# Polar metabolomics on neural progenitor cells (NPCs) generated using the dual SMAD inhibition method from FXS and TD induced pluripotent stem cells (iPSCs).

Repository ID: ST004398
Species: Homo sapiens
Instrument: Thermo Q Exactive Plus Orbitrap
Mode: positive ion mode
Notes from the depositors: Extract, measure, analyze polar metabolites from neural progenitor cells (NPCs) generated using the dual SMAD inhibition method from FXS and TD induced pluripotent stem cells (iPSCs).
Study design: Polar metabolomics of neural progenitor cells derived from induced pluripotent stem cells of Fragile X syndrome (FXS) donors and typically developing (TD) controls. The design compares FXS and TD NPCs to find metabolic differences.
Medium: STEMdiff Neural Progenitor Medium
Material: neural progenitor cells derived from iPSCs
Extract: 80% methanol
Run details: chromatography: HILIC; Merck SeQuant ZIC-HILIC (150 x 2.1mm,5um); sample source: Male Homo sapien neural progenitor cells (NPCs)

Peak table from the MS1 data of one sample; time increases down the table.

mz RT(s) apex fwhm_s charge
169.086 771 2.9e4 7 -
236.149 773 4.5e4 23 -
171.157 773 4.5e4 26 -
203.007 774 2.9e5 193 -
714.557 774 9.8e4 19 -
262.907 774 8.5e4 79 -
165.071 774 6.3e4 125 -
205.004 774 6.1e4 137 -
197.117 774 4.6e4 13 -
284.295 774 4.6e4 19 -
199.133 774 3.3e4 9 -
132.077 776 2.5e5 6 -
218.984 776 9.2e4 33 -
220.118 776 6.7e4 22 -
107.071 776 5.5e4 26 -
168.138 776 5.2e4 43 -
268.212 776 5.1e4 22 -
122.060 776 5.1e4 13 -
142.061 776 4.3e4 16 -
180.044 776 3.8e4 19 -
162.929 776 3.7e4 12 -
215.154 777 1.1e5 24 -
186.149 777 5.2e4 16 -
242.999 777 5.2e4 26 -
120.102 777 4.6e4 10 -
302.966 777 4.1e4 9 -
188.129 777 4.1e4 16 -
139.050 777 3.8e4 14 -
175.110 778 3.2e5 26 -
70.065 778 8.8e4 33 -
150.066 778 4.1e4 14 -
109.065 778 4.1e4 11 -
175.139 780 1.1e5 19 -
143.049 780 5.3e4 29 -
124.112 781 6.4e4 151 -
227.200 781 4.3e4 26 -
176.252 783 8.7e4 23 -
251.185 783 5.9e4 19 -
159.109 783 3.6e4 7 -
317.047 784 1.1e5 26 -
168.102 784 5.7e4 30 -
362.985 784 5.2e4 22 -
436.342 784 4.9e4 65 -
146.165 786 6.1e5 29 -
175.127 786 5.7e5 29 -
173.997 786 8.7e4 33 -
259.075 786 7.0e4 24 -
96.958 786 6.0e4 32 -
143.118 786 5.0e4 30 -
257.153 786 4.0e4 20 -
137.096 786 4.0e4 11 -
101.035 786 3.8e4 22 -
371.212 787 1.4e5 14 -
157.108 787 1.4e5 29 -
317.059 787 1.4e5 19 -
70.066 787 1.0e5 33 -
220.112 787 8.1e4 23 -
201.135 787 7.1e4 21 -
105.070 787 6.4e4 40 -
241.065 787 5.7e4 19 -
180.074 787 5.5e4 10 -
214.099 787 5.2e4 23 -
160.181 787 5.0e4 108 -
164.070 787 4.5e4 27 -
181.108 787 4.4e4 13 -
127.050 787 4.2e4 19 -
106.087 787 4.0e4 24 -
157.145 787 3.6e4 14 -
130.098 788 5.5e5 30 -
219.083 788 4.7e5 23 -
386.206 788 3.2e5 16 -
349.230 788 1.6e5 14 -
277.073 788 7.5e4 20 -
114.103 788 6.7e4 33 -
145.170 788 6.0e4 13 -
99.067 788 5.7e4 26 -
190.126 788 4.3e4 20 -
199.185 788 4.1e4 9 -
236.164 788 4.1e4 16 -
158.092 790 6.4e5 27 -
213.075 790 1.3e5 23 -
254.092 790 7.0e4 20 -
295.065 790 6.5e4 19 -
183.149 790 6.4e4 9 -
228.196 790 5.7e4 10 -
226.123 790 5.6e4 50 -
167.118 790 4.9e4 10 -
373.055 790 4.8e4 14 -
246.170 790 3.6e4 19 -
175.113 791 5.3e5 30 -
295.078 791 8.8e4 29 -
391.053 791 6.2e4 14 -
339.029 791 5.4e4 16 -
131.129 791 4.9e4 14 -
240.112 791 4.0e4 13 -
175.131 793 1.4e5 29 -
175.104 793 1.1e5 30 -
137.107 793 6.3e4 36 -
95.050 793 5.1e4 20 -
255.231 793 4.9e4 10 -
